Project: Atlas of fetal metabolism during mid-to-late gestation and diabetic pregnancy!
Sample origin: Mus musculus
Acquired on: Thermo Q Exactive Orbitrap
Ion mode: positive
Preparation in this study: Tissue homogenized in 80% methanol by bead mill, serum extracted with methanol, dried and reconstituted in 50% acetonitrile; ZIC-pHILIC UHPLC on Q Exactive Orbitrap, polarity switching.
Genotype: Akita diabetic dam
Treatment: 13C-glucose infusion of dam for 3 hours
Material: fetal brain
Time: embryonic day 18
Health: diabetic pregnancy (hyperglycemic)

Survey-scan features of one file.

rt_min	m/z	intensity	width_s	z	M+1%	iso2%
4.98	293.152	1.7e5	25	1	17	-
4.98	243.052	1.6e5	22	-	-	-
4.98	119.016	1.2e5	25	-	-	-
4.98	136.042	1.0e5	25	-	-	-
4.98	249.060	5.7e4	19	-	-	-
4.98	206.094	4.3e4	31	-	-	-
4.98	206.066	2.4e4	182	-	-	-
4.98	129.066	2.2e4	86	-	-	-
4.98	420.196	2.1e4	66	-	-	-
4.98	166.053	1.9e4	31	-	-	-
5.03	118.073	1.9e5	38	-	-	-
5.03	114.055	7.5e4	28	-	-	-
5.03	118.098	6.6e4	38	-	-	-
5.03	118.065	6.4e4	28	-	-	-
5.03	118.103	5.6e4	63	-	-	-
5.03	150.075	4.6e4	44	-	-	-
5.03	205.063	4.4e4	25	-	-	-
5.03	201.086	3.4e4	31	-	-	-
5.03	106.050	3.3e4	25	-	-	-
5.03	236.112	3.2e4	54	-	-	-
5.03	336.175	2.4e4	16	-	-	-
5.03	393.175	2.3e4	13	-	-	-
5.03	270.144	2.0e4	31	-	-	-
5.03	161.091	1.9e4	25	-	-	-
5.03	310.175	1.7e4	25	-	-	-
5.03	415.210	1.4e4	19	-	-	-
5.08	144.080	1.4e5	25	-	-	-
5.08	150.039	1.1e5	28	-	-	-
5.08	132.065	9.1e4	31	-	-	-
5.08	159.091	8.4e4	31	-	-	-
5.08	118.104	7.5e4	22	-	-	-
5.08	191.054	6.9e4	25	-	-	-
5.08	375.201	6.1e4	25	-	-	-
5.08	170.059	6.1e4	22	-	-	-
5.08	218.113	5.6e4	44	-	-	-
5.08	212.138	4.2e4	44	-	-	-
5.08	111.055	4.1e4	273	-	-	-
5.08	406.180	2.2e4	38	-	-	-
5.08	143.072	2.1e4	16	-	-	-
5.08	141.113	2.0e4	125	-	-	-
5.08	170.969	1.9e4	13	-	-	-
5.08	176.128	1.8e4	54	-	-	-
5.08	231.133	1.6e4	25	-	-	-
5.13	146.081	8.9e4	25	-	-	-
5.13	372.150	7.0e4	31	-	-	-
5.13	205.086	6.1e4	28	-	-	-
5.13	308.159	4.6e4	28	-	-	-
5.13	138.072	3.9e4	19	-	-	-
5.13	456.102	3.5e4	38	-	-	-
5.13	212.068	3.1e4	35	-	-	-
5.13	205.118	2.9e4	54	-	-	-
5.13	134.133	2.8e4	28	-	-	-
5.13	257.123	2.5e4	28	-	-	-
5.13	188.061	2.2e4	16	-	-	-
5.13	224.127	1.9e4	79	-	-	-
5.13	212.148	1.7e4	38	-	-	-
5.13	275.159	1.7e4	19	-	-	-
5.13	238.179	1.5e4	60	-	-	-
5.13	178.086	1.4e4	16	-	-	-
5.18	213.123	2.0e5	73	-	-	-
5.18	212.104	9.3e4	22	-	-	-
5.18	205.066	4.6e4	25	-	-	-
5.18	205.019	4.4e4	25	-	-	-
5.18	443.227	3.7e4	25	-	-	-
5.18	182.048	3.6e4	22	-	-	-
5.18	205.105	3.5e4	25	-	-	-
5.18	261.180	3.2e4	28	-	-	-
5.18	227.113	2.5e4	38	-	-	-
5.18	227.069	2.5e4	41	-	-	-
5.18	428.079	1.8e4	16	-	-	-
5.18	146.027	1.6e4	28	-	-	-
5.18	235.092	1.6e4	25	-	-	-
5.18	111.117	1.5e4	53	-	-	-
5.23	212.061	1.2e5	22	-	-	-
5.23	245.160	1.2e5	25	-	-	-
5.23	371.156	8.8e4	22	-	-	-
5.23	239.007	8.0e4	22	-	-	-
5.23	445.059	7.7e4	25	-	-	-
5.23	212.014	7.5e4	13	-	-	-
5.23	199.063	7.3e4	25	-	-	-
5.23	147.076	6.6e4	35	-	-	-
5.23	232.117	5.9e4	28	-	-	-
5.23	342.201	5.3e4	25	-	-	-
5.23	645.104	4.9e4	16	-	-	-
5.23	656.147	4.1e4	22	-	-	-
5.23	134.123	3.8e4	22	-	-	-
5.23	134.100	3.7e4	22	-	-	-
5.23	483.118	3.7e4	16	-	-	-
5.23	261.084	3.6e4	19	-	-	-
5.23	266.101	3.6e4	25	-	-	-
5.23	119.070	3.1e4	22	-	-	-
5.23	295.128	2.8e4	22	-	-	-
5.23	244.117	2.5e4	112	-	-	-
5.23	382.091	2.5e4	25	-	-	-
5.23	122.081	2.2e4	31	-	-	-
5.23	426.185	2.1e4	16	-	-	-
5.23	100.112	2.1e4	210	-	-	-
5.23	467.041	1.9e4	19	-	-	-
5.23	431.063	1.9e4	13	-	-	-
5.23	104.059	1.4e4	28	-	-	-
5.29	212.105	1.3e5	47	-	-	-
5.29	116.107	1.2e5	31	-	-	-
5.29	212.063	9.3e4	38	-	-	-
5.29	301.010	6.0e4	25	-	-	-
5.29	162.112	6.0e4	28	-	-	-
5.29	279.029	5.9e4	19	-	-	-
5.29	261.143	5.6e4	35	-	-	-
5.29	195.087	4.4e4	148	-	-	-
5.29	197.058	4.3e4	25	-	-	-
5.29	232.094	3.0e4	16	-	-	-
5.29	412.138	2.9e4	13	-	-	-
5.29	450.094	2.5e4	19	-	-	-
5.29	512.097	2.5e4	25	-	-	-
5.29	538.094	2.4e4	22	-	-	-
5.29	365.205	2.4e4	44	-	-	-
5.29	322.051	2.1e4	16	-	-	-
5.29	98.097	2.0e4	28	-	-	-
5.29	501.054	1.9e4	13	-	-	-
5.29	101.060	1.8e4	25	-	-	-
5.29	135.114	1.8e4	22	-	-	-
5.29	215.102	1.6e4	47	-	-	-
5.29	243.136	1.5e4	13	-	-	-
5.29	180.101	1.4e4	16	-	-	-
5.29	141.091	1.4e4	41	-	-	-
5.29	104.082	1.2e4	28	-	-	-
5.34	217.154	9.9e4	22	-	-	-
5.34	245.015	8.1e4	34	-	-	-
5.34	348.140	7.3e4	16	-	-	-
5.34	212.012	6.6e4	22	-	-	-
5.34	359.183	5.6e4	22	-	-	-
5.34	212.111	5.5e4	41	-	-	-
5.34	455.179	5.5e4	25	-	-	-
5.34	444.136	4.6e4	13	-	-	-
5.34	168.068	3.7e4	233	-	-	-
5.34	278.133	3.2e4	16	-	-	-
5.34	134.112	3.2e4	22	-	-	-
5.34	325.159	2.7e4	25	-	-	-
5.34	435.207	2.1e4	19	-	-	-
5.34	437.041	1.5e4	16	-	-	-
5.34	174.997	1.2e4	13	-	-	-
5.39	222.096	1.6e5	38	1	10	-
5.39	212.084	1.3e5	72	-	-	-
5.39	212.086	1.3e5	47	-	-	-
5.39	158.044	5.2e4	22	-	-	-
5.39	197.053	4.0e4	19	-	-	-
5.39	487.176	2.4e4	19	-	-	-
5.39	216.097	2.4e4	19	-	-	-
5.39	238.074	2.4e4	16	-	-	-
5.39	396.107	2.2e4	16	-	-	-
5.39	260.069	1.7e4	16	-	-	-
5.39	95.061	1.6e4	50	-	-	-
5.39	171.099	1.3e4	32	-	-	-
5.44	204.086	1.3e5	38	-	-	-
5.44	257.185	6.7e4	22	-	-	-
5.44	217.067	5.6e4	25	-	-	-
5.44	212.081	5.5e4	57	-	-	-
5.44	339.175	4.2e4	22	-	-	-
5.44	129.102	3.9e4	28	-	-	-
5.44	457.189	2.9e4	22	-	-	-
5.44	238.128	2.2e4	28	-	-	-
5.44	429.244	1.6e4	28	-	-	-
5.44	222.108	1.3e4	16	-	-	-
5.50	212.127	1.0e5	47	-	-	-
5.50	131.083	8.0e4	13	-	-	-
5.50	304.149	7.2e4	22	-	-	-
5.50	356.217	7.1e4	28	-	-	-
5.50	188.128	6.7e4	35	-	-	-
5.50	334.175	5.2e4	19	-	-	-
5.50	398.165	4.0e4	16	-	-	-
5.50	266.074	3.9e4	28	-	-	-
5.50	155.010	3.8e4	22	-	-	-
5.50	186.075	3.6e4	41	-	-	-
5.50	215.138	3.6e4	72	-	-	-
5.50	353.190	3.6e4	22	-	-	-
5.50	177.086	2.9e4	28	-	-	-
5.50	182.102	2.8e4	22	-	-	-
5.50	164.073	2.8e4	22	-	-	-
5.50	130.050	2.8e4	31	-	-	-
5.50	266.123	2.7e4	28	-	-	-
5.50	172.036	2.4e4	16	-	-	-
5.50	196.096	2.3e4	19	-	-	-
5.50	482.153	2.3e4	19	-	-	-
5.50	374.093	2.0e4	13	-	-	-
5.50	247.128	1.9e4	25	-	-	-
5.50	384.178	1.8e4	22	-	-	-
5.50	152.037	1.5e4	16	-	-	-
5.55	351.175	1.0e5	22	-	-	-
5.55	130.096	9.6e4	19	-	-	-
5.55	130.106	9.0e4	16	-	-	-
5.55	130.065	7.2e4	25	-	-	-
5.55	373.170	7.1e4	19	-	-	-
5.55	118.095	5.9e4	9	-	-	-
5.55	212.115	5.7e4	35	-	-	-
5.55	130.078	5.4e4	19	-	-	-
5.55	378.131	4.6e4	28	-	-	-
5.55	237.195	3.5e4	277	-	-	-
5.55	288.202	2.3e4	25	-	-	-
5.55	500.295	1.9e4	13	-	-	-
5.55	130.204	1.7e4	13	-	-	-
5.55	260.196	1.5e4	22	-	-	-
5.60	130.069	1.5e5	19	-	-	-
5.60	300.191	1.5e5	19	1	13	-
5.60	368.216	1.4e5	26	1	17	-
5.60	130.048	1.1e5	25	-	-	-
5.60	194.102	1.1e5	29	-	-	-
5.60	130.045	1.0e5	13	-	-	-
5.60	319.112	9.9e4	22	-	-	-
5.60	130.093	8.1e4	22	-	-	-
5.60	118.071	8.1e4	38	-	-	-
5.60	130.067	7.6e4	16	-	-	-
5.60	130.076	7.0e4	16	-	-	-
5.60	448.191	6.2e4	19	-	-	-
5.60	244.078	6.2e4	41	-	-	-
5.60	212.076	5.6e4	41	-	-	-
5.60	130.099	4.8e4	13	-	-	-
5.60	245.076	4.8e4	26	-	-	-
5.60	212.118	4.7e4	13	-	-	-
5.60	323.162	3.7e4	22	-	-	-
5.60	112.076	2.9e4	25	-	-	-
5.60	283.032	2.9e4	19	-	-	-
5.60	244.110	2.3e4	22	-	-	-
5.60	352.170	1.9e4	13	-	-	-
5.60	188.102	1.8e4	19	-	-	-
5.60	162.050	1.6e4	19	-	-	-
5.66	152.068	1.5e5	25	-	-	-
5.66	152.056	1.2e5	32	-	-	-
5.66	259.164	1.1e5	16	-	-	-
5.66	118.083	1.0e5	35	-	-	-
5.66	410.224	8.8e4	16	-	-	-
5.66	118.052	8.0e4	28	-	-	-
5.66	478.145	7.0e4	29	-	-	-
5.66	212.014	6.2e4	22	-	-	-
5.66	281.135	5.4e4	25	-	-	-
5.66	174.050	5.0e4	25	-	-	-
5.66	364.170	4.8e4	19	-	-	-
5.66	235.092	3.8e4	22	-	-	-
5.66	233.149	2.5e4	16	-	-	-
5.66	512.294	2.1e4	16	-	-	-
5.66	281.146	2.1e4	16	-	-	-
5.66	385.136	2.0e4	16	-	-	-
5.66	442.253	2.0e4	16	-	-	-
5.66	168.065	1.5e4	51	-	-	-
5.66	400.113	1.4e4	19	-	-	-
5.66	97.991	1.1e4	26	-	-	-
5.71	130.090	1.2e5	19	-	-	-
5.71	381.178	8.7e4	22	1	24	-
5.71	786.161	5.5e4	22	1	47	-
5.71	244.128	4.4e4	25	-	-	-
5.71	171.089	3.8e4	50	-	-	-
5.71	208.063	2.2e4	19	-	-	-
5.71	74.097	1.7e4	60	-	-	-
5.71	310.113	1.1e4	16	-	-	-
5.76	130.126	1.3e5	22	-	-	-
5.76	257.073	6.8e4	28	-	-	-
5.76	118.121	5.2e4	22	-	-	-
5.76	262.139	4.6e4	13	-	-	-
5.76	337.159	4.2e4	28	-	-	-
5.76	240.108	3.2e4	22	-	-	-
5.76	468.160	2.0e4	25	-	-	-
5.82	273.047	2.6e4	25	-	-	-
5.82	350.154	2.4e4	28	-	-	-
5.82	135.066	2.2e4	192	-	-	-
5.82	174.038	2.1e4	19	-	-	-
5.87	116.077	1.9e5	28	-	-	-
5.87	115.050	1.8e5	16	-	-	-
5.87	160.096	1.2e5	54	-	-	-
5.87	212.176	7.8e4	28	-	-	-
5.87	117.078	7.5e4	28	-	-	-
5.87	130.106	4.0e4	25	-	-	-
5.92	354.201	1.3e5	31	1	18	-
5.92	248.123	1.1e5	22	1	22	-
5.92	154.026	5.6e4	19	-	-	-
5.92	203.102	4.3e4	57	-	-	-
5.92	253.115	3.9e4	19	-	-	-
5.92	279.100	3.3e4	31	-	-	-
5.92	227.138	3.3e4	22	-	-	-
5.97	117.069	1.1e5	22	-	-	-
5.97	286.175	1.1e5	31	1	24	-
5.97	309.146	9.7e4	28	-	-	-
5.97	147.044	8.6e4	22	-	-	-
5.97	117.087	8.5e4	22	-	-	-
5.97	445.163	8.5e4	47	-	-	-
5.97	157.097	7.7e4	38	-	-	-
5.97	123.044	7.5e4	19	-	-	-
5.97	254.123	7.2e4	25	-	-	-
5.97	119.049	7.1e4	19	-	-	-
5.97	160.034	7.0e4	28	-	-	-
5.97	235.146	5.7e4	19	-	-	-
5.97	182.072	5.2e4	16	-	-	-
5.97	140.059	5.1e4	19	-	-	-
5.97	498.278	4.6e4	35	-	-	-
5.97	306.079	4.4e4	16	-	-	-
5.97	272.079	4.2e4	28	-	-	-
5.97	211.105	3.6e4	22	-	-	-
5.97	182.053	3.3e4	16	-	-	-
5.97	155.042	3.1e4	25	-	-	-
5.97	106.086	3.1e4	158	-	-	-
5.97	448.084	2.5e4	44	-	-	-
6.03	215.175	1.8e5	22	-	-	-
6.03	198.088	1.2e5	22	-	-	-
6.03	352.107	8.0e4	19	-	-	-
6.03	330.167	7.4e4	38	1	37	-
6.03	372.082	7.2e4	19	-	-	-
6.03	204.062	7.0e4	28	-	-	-
6.03	284.098	6.7e4	22	-	-	-
6.03	174.148	5.7e4	31	-	-	-
6.03	225.086	4.3e4	22	-	-	-
6.03	190.143	3.8e4	22	-	-	-
6.03	316.114	3.3e4	25	-	-	-
6.03	217.117	3.0e4	22	-	-	-
6.03	261.143	2.8e4	16	-	-	-
6.03	357.211	2.5e4	43	-	-	-
6.03	243.108	2.4e4	16	-	-	-
6.03	73.076	2.2e4	22	-	-	-
6.03	452.320	2.1e4	35	-	-	-
6.03	290.267	2.0e4	25	-	-	-
6.03	156.101	1.7e4	38	-	-	-
6.08	158.092	1.1e5	22	-	-	-
6.08	219.133	1.1e5	31	-	-	-
6.08	115.971	9.9e4	28	-	-	-
6.08	226.044	9.7e4	28	-	-	-
6.08	119.078	8.0e4	28	-	-	-
6.08	229.190	6.7e4	22	-	-	-
6.08	180.068	4.6e4	22	-	-	-
6.08	371.111	4.5e4	19	-	-	-
6.08	297.143	3.8e4	16	-	-	-
6.08	183.078	2.8e4	22	-	-	-
6.08	434.332	1.4e4	69	-	-	-
6.13	188.035	1.3e5	19	-	-	-
6.13	393.167	7.2e4	34	-	-	-
6.13	150.112	2.0e4	38	-	-	-
6.13	379.169	1.9e4	31	-	-	-
6.13	310.150	1.7e4	22	-	-	-
6.13	233.149	1.6e4	25	-	-	-
6.18	162.157	3.5e4	16	-	-	-
6.18	446.068	2.9e4	38	-	-	-
6.18	365.206	2.4e4	44	-	-	-
6.18	97.992	2.3e4	40	-	-	-
6.23	123.040	6.7e4	91	-	-	-
6.23	369.212	6.1e4	28	-	-	-
6.23	175.057	5.7e4	22	-	-	-
6.23	408.175	4.2e4	19	-	-	-
6.23	247.128	4.2e4	31	-	-	-
6.23	160.078	3.5e4	19	-	-	-
6.23	206.101	3.2e4	25	-	-	-
6.23	234.982	2.9e4	31	-	-	-
6.23	91.286	2.6e4	31	-	-	-
6.23	256.174	1.9e4	50	-	-	-
6.28	213.063	1.4e5	22	-	-	-
6.28	112.087	6.6e4	203	-	-	-
6.28	161.130	4.6e4	22	-	-	-
6.28	144.065	4.4e4	47	-	-	-
6.28	175.080	3.9e4	22	-	-	-
6.28	349.207	3.8e4	12	-	-	-
6.28	364.116	3.6e4	19	-	-	-
6.28	146.097	3.3e4	22	-	-	-
6.28	219.071	3.0e4	12	-	-	-
6.28	246.144	2.9e4	19	-	-	-
6.28	274.186	2.5e4	19	-	-	-
6.28	173.080	2.4e4	50	-	-	-
6.28	468.242	1.7e4	37	-	-	-
6.34	162.056	1.9e5	25	-	-	-
6.34	162.103	1.8e5	25	-	-	-
6.34	386.194	7.0e4	22	-	-	-
6.34	176.104	6.3e4	22	-	-	-
6.34	160.112	6.0e4	22	-	-	-
6.34	279.117	4.6e4	22	-	-	-
6.34	596.214	4.3e4	22	-	-	-
6.34	291.020	3.9e4	19	-	-	-
6.34	160.186	3.7e4	16	-	-	-
6.34	270.119	3.4e4	31	-	-	-
6.34	224.185	2.5e4	50	-	-	-
6.34	276.143	2.5e4	22	-	-	-
6.34	147.114	2.3e4	15	-	-	-
6.34	168.123	1.9e4	56	-	-	-
6.39	162.166	2.0e5	22	-	-	-
6.39	162.126	1.6e5	22	-	-	-
6.39	269.039	1.5e5	22	-	-	-
6.39	162.096	1.2e5	15	-	-	-
6.39	212.105	1.1e5	60	-	-	-
6.39	183.043	1.0e5	28	-	-	-
6.39	162.085	1.0e5	22	-	-	-
6.39	152.047	1.0e5	187	-	-	-
6.39	144.101	8.4e4	22	-	-	-
6.39	228.107	5.1e4	44	-	-	-
6.39	212.116	5.1e4	53	-	-	-
6.39	398.129	4.6e4	19	-	-	-
6.39	112.076	4.1e4	25	-	-	-
6.39	175.168	4.0e4	15	-	-	-
6.39	230.042	3.9e4	19	-	-	-
6.39	213.015	3.5e4	19	-	-	-
6.39	480.125	3.5e4	19	-	-	-
6.39	275.134	3.4e4	22	-	-	-
6.39	205.085	2.9e4	50	-	-	-
6.39	160.147	2.6e4	19	-	-	-
6.39	334.138	2.2e4	15	-	-	-
6.39	160.117	2.1e4	12	-	-	-
6.39	151.086	1.5e4	22	-	-	-
6.44	139.017	4.7e4	151	-	-	-
6.44	262.128	4.5e4	22	-	-	-
